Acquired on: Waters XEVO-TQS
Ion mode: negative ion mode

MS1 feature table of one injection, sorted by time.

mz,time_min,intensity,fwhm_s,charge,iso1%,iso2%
208.128,3.93,3.3e6,47,-,-,-
305.180,3.93,3.0e6,11,-,-,-
146.795,3.93,2.7e6,18,-,-,-
364.971,3.93,1.6e6,16,-,-,-
115.296,3.97,7.2e6,126,-,-,-
124.195,3.97,5.9e6,50,-,-,-
201.022,3.97,5.4e6,111,-,-,-
200.701,3.97,4.4e6,42,-,-,-
200.573,3.97,3.3e6,42,-,-,-
299.034,3.97,3.1e6,42,-,-,-
223.108,3.97,2.4e6,21,-,-,-
298.458,3.97,2.3e6,29,-,-,-
304.668,3.97,2.2e6,21,-,-,-
304.860,3.97,1.9e6,11,-,-,-
305.052,3.97,1.9e6,11,-,-,-
141.930,3.97,1.8e6,16,-,-,-
207.424,4.02,3.3e6,45,-,-,-
210.625,4.02,3.3e6,50,-,-,-
298.970,4.02,2.6e6,50,-,-,-
299.162,4.02,2.4e6,45,-,-,-
127.652,4.02,1.8e6,32,-,-,-
216.194,4.02,1.6e6,26,-,-,-
141.417,4.06,4.3e6,29,-,-,-
450.750,4.06,4.1e6,55,-,-,-
336.932,4.06,3.8e6,29,-,-,-
451.006,4.06,3.1e6,11,-,-,-
142.122,4.06,2.3e6,24,-,-,-
380.847,4.10,2.4e6,16,-,-,-
299.226,4.10,2.4e6,37,-,-,-
211.457,4.10,1.8e6,26,-,-,-
478.787,4.10,1.8e6,11,-,-,-
206.207,4.15,7.2e6,47,-,-,-
216.258,4.15,2.8e6,42,-,-,-
218.115,4.15,2.7e6,34,-,-,-
305.244,4.15,2.6e6,37,-,-,-
207.680,4.19,4.2e6,47,-,-,-
210.561,4.19,3.4e6,37,-,-,-
213.249,4.19,3.3e6,42,-,-,-
200.829,4.24,6.1e6,74,-,-,-
200.765,4.24,6.0e6,66,-,-,-
207.616,4.24,5.3e6,42,-,-,-
207.808,4.24,5.3e6,50,-,-,-
213.185,4.24,5.3e6,45,-,-,-
303.708,4.24,5.2e6,40,-,-,-
294.809,4.24,4.7e6,26,-,-,-
210.817,4.24,4.6e6,24,-,-,-
207.552,4.24,4.5e6,40,-,-,-
214.210,4.24,4.3e6,47,-,-,-
211.009,4.24,4.3e6,42,-,-,-
210.753,4.24,3.7e6,40,-,-,-
127.781,4.24,3.6e6,18,-,-,-
292.697,4.24,3.5e6,21,-,-,-
211.265,4.24,3.4e6,34,-,-,-
314.526,4.24,3.3e6,37,-,-,-
303.387,4.24,3.2e6,21,-,-,-
283.734,4.24,3.0e6,24,-,-,-
203.006,4.24,2.1e6,18,-,-,-
205.183,4.24,2.1e6,24,-,-,-
301.531,4.24,1.9e6,18,-,-,-
225.541,4.24,1.8e6,16,-,-,-
217.347,4.28,7.9e6,40,-,-,-
214.274,4.28,7.8e6,42,-,-,-
216.322,4.28,6.3e6,40,-,-,-
207.936,4.28,6.0e6,24,-,-,-
201.086,4.28,5.5e6,40,-,-,-
205.247,4.28,5.2e6,42,-,-,-
303.644,4.28,5.1e6,21,-,-,-
217.411,4.28,5.0e6,40,-,-,-
207.872,4.28,4.8e6,45,-,-,-
303.451,4.28,4.6e6,21,-,-,-
215.234,4.28,4.6e6,32,-,-,-
303.579,4.28,4.4e6,40,-,-,-
207.744,4.28,4.4e6,45,-,-,-
303.772,4.28,4.3e6,47,-,-,-
303.900,4.28,3.9e6,21,-,-,-
211.201,4.28,3.8e6,40,-,-,-
294.553,4.28,3.8e6,21,-,-,-
312.478,4.28,3.6e6,24,-,-,-
127.717,4.28,3.6e6,37,-,-,-
303.323,4.28,3.5e6,21,-,-,-
339.429,4.28,3.4e6,18,-,-,-
296.794,4.28,3.3e6,24,-,-,-
61.707,4.28,3.3e6,21,-,-,-
210.689,4.28,3.2e6,53,-,-,-
295.001,4.28,3.1e6,21,-,-,-
304.028,4.28,3.0e6,18,-,-,-
303.259,4.28,2.9e6,21,-,-,-
292.505,4.28,2.6e6,21,-,-,-
301.723,4.28,2.5e6,21,-,-,-
62.091,4.28,2.5e6,21,-,-,-
304.092,4.28,2.5e6,18,-,-,-
303.195,4.28,2.5e6,21,-,-,-
221.316,4.28,2.4e6,16,-,-,-
293.017,4.28,2.4e6,42,-,-,-
61.579,4.28,2.4e6,18,-,-,-
305.116,4.28,2.3e6,13,-,-,-
204.351,4.28,2.2e6,32,-,-,-
217.667,4.28,1.8e6,16,-,-,-
205.311,4.32,7.8e6,45,-,-,-
204.223,4.32,7.3e6,42,-,-,-
